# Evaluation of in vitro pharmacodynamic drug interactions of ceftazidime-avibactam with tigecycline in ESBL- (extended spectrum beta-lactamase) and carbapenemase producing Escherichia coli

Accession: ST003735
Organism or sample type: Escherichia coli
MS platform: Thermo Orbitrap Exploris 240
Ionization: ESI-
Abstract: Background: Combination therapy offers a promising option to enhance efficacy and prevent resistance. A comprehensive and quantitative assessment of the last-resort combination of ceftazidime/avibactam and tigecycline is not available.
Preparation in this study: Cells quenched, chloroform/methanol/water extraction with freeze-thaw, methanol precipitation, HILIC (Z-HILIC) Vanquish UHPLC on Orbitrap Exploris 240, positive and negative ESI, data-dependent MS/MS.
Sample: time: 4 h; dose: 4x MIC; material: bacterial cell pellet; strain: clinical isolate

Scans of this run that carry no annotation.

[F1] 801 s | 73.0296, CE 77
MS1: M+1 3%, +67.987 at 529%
60.7774 5
73.0297 100

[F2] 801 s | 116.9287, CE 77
63.0962 3
71.0363 3
73.0296 27
99.9260 38
116.9288 100

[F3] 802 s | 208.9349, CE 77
57.5810 88
60.1251 81
61.2311 93
66.7297 96
97.6846 88
155.7534 88
183.0091 100

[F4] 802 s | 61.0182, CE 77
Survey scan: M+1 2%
61.0182 100

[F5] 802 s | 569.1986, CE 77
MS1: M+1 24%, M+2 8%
87.0565 13
161.8456 10
216.1003 18
226.0609 19
254.0579 13
325.1306 24
408.9867 12
436.1631 27
480.1504 17
525.2084 18
569.1983 100

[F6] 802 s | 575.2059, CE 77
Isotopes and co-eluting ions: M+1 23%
213.9732 16
363.0215 14
375.1279 44
486.1583 25
575.2072 100

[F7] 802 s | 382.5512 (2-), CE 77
110.2202 93
134.0467 100
160.5871 70
171.7727 74
291.2115 80

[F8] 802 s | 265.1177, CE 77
59.0140 100
82.5997 34
88.0407 95
150.3491 30
202.9624 31
214.4219 31

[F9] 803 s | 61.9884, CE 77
45.9935 7
61.9885 100

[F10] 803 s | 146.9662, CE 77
57.0348 15
61.9885 100
85.0293 11
129.0197 37

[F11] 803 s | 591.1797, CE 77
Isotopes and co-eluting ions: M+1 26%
76.8858 23
197.9161 27
233.9988 24
260.8265 21
391.1049 52
591.1782 100

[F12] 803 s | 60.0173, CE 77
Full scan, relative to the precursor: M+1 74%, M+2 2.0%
60.0173 100

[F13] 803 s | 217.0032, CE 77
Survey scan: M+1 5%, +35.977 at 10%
59.0140 100
145.1348 6
174.9928 38
195.1509 6
217.0049 14

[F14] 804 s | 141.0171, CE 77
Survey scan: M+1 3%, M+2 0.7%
59.0140 100

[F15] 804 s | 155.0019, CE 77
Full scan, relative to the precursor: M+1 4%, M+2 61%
75.4067 100

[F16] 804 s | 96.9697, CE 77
61.8940 4
76.9704 5
78.9592 100
79.9577 14
96.9698 34

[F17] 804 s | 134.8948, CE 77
40.0955 3
42.8212 3
47.6431 2
55.8435 3
75.3585 3
99.9261 15
134.8949 100

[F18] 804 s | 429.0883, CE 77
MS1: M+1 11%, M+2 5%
117.9943 40
128.0360 100
175.0176 48
234.8558 48

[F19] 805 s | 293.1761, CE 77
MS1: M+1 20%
64.0131 7
71.0140 7
104.1246 7
220.1462 39
221.1551 100
236.1063 47

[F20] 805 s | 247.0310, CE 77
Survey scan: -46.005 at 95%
64.9527 39
77.0110 100
84.0135 20
124.0201 80
193.9709 22

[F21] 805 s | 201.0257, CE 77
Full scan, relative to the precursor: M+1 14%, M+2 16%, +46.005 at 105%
59.0140 100
103.8565 6
137.8314 6
162.1793 7

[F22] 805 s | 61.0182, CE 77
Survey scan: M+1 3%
61.0182 100

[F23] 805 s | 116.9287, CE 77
73.0297 24
99.0090 5
99.9262 36
116.9287 100

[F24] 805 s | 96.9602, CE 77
76.9702 3
78.9592 81
79.9577 26
87.9075 3
96.9605 100

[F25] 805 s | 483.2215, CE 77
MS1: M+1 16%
88.0406 100
105.9183 31
154.0990 42
156.8439 31
177.0668 50
198.0880 43
205.1620 34
216.0996 61
350.9340 35
465.2098 32

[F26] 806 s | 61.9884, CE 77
45.9935 7
61.9885 100

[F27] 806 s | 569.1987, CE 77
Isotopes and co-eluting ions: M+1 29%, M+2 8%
66.9099 11
150.1400 11
154.0998 13
216.1010 12
226.0613 20
325.1316 22
436.1618 39
480.1456 20
569.1972 100

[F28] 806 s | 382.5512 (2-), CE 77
124.2642 56
134.0475 100
140.6853 57
156.9991 61
282.3112 65
423.5206 60
670.7647 59

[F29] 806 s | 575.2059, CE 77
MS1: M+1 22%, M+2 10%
155.0928 16
309.1548 22
323.0560 20
375.1254 41
575.2033 100

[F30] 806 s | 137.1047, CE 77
65.0383 11
76.9696 14
99.9261 41
137.1048 100

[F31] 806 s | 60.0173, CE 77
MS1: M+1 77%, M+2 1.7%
60.0173 100

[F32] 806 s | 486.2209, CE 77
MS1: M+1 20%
88.0406 100
88.9892 45
103.1034 39
128.0371 42
188.8797 41
216.0998 46
315.0842 45
486.2224 79

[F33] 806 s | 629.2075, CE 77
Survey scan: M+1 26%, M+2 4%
79.9576 40
96.9602 100
162.1150 5
206.2644 5
276.7004 5
289.1642 4
400.0536 5
531.2445 30
618.0027 5

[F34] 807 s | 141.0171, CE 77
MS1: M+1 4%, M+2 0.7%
59.0140 100

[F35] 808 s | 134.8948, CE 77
79.9160 1
99.9259 12
134.8949 100

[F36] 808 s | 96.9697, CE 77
51.9593 3
76.9703 4
78.9593 88
79.9575 100

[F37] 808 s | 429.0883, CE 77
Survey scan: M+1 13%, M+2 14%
75.8298 55
86.7101 49
108.3817 58
128.0359 100
143.0472 82
148.9984 59
240.5638 53

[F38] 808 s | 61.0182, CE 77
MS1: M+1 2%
61.0182 100

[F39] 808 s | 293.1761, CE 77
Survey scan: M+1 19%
96.9601 9
177.0915 10
220.1467 49
221.1550 100
236.1066 61

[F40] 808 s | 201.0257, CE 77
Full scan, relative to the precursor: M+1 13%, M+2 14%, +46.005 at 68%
59.0140 100
144.0283 4
150.8065 4
157.0361 8
201.0272 8

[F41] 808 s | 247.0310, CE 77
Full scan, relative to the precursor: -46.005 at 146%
77.0109 93
110.0046 27
124.0198 100
186.8480 32

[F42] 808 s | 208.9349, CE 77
65.2168 100
121.1766 100

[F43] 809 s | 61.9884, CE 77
45.9935 7
61.9885 100

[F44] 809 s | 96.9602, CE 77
78.9593 16
79.9575 26
96.9603 100

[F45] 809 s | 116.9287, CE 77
54.0187 2
73.0295 9
95.8828 2
99.9260 33
113.8756 2
116.9287 100

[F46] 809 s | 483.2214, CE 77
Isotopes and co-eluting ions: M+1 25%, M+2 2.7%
52.0377 66
77.0876 72
88.0406 100
194.0936 84
199.0732 84
216.0984 89
465.2076 75

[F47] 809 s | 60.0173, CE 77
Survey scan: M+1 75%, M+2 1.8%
60.0173 100

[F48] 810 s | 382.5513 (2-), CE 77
80.1555 64
80.5656 68
93.9396 60
105.1158 59
134.0472 100
139.7930 60
145.9691 61
180.2547 61
241.8079 70
274.0805 60
278.0149 62
333.5479 59
352.1718 64
368.9476 63
412.4954 69
418.3226 68
427.1083 67
486.4649 71
490.2641 73
506.6549 63
558.9230 61
704.7296 74

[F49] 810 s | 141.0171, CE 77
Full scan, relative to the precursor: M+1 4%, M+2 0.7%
59.0139 100

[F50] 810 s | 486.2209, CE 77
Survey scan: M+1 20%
80.9974 69
88.0402 88
169.2181 79
287.9602 76
381.4226 100
486.2236 89

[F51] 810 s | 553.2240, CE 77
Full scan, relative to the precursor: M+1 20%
67.0168 45
142.2855 34
543.9565 40
553.2212 100

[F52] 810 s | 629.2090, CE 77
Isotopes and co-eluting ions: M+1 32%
73.9961 12
79.9575 34
96.9601 100
115.0358 12
184.8006 13
222.7872 11
225.1486 12
282.3348 11
418.6689 13
531.2442 29

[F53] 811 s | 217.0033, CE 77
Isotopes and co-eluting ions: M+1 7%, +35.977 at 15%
59.0139 100
79.9578 6
96.9603 43
174.9929 28
217.0034 8

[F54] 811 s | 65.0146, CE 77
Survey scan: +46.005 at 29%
44.1383 5
65.0146 100

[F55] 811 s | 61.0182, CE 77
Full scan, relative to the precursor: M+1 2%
61.0182 100

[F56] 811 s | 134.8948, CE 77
62.9724 1
99.9258 14
134.8949 100

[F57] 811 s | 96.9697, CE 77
41.9662 3
78.9592 93
79.9575 100

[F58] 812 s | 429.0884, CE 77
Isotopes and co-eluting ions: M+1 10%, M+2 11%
54.3047 41
57.7841 36
63.8777 39
70.4140 37
110.9191 42
128.0354 100
186.3607 50
304.0598 47

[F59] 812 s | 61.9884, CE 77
45.9935 7
61.9885 100

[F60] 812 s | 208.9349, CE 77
51.5358 77
58.6963 91
66.4457 90
66.5077 80
76.2984 86
86.1179 90
97.1447 92
114.1384 85
132.0535 96
136.6238 100

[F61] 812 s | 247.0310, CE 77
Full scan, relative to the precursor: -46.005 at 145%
50.9048 48
63.0810 50
64.9527 80
77.0107 76
77.0786 42
124.0203 100

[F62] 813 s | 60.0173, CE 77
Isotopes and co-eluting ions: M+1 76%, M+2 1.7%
60.0173 100

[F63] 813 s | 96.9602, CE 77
78.9592 27
79.9576 25
96.9603 100
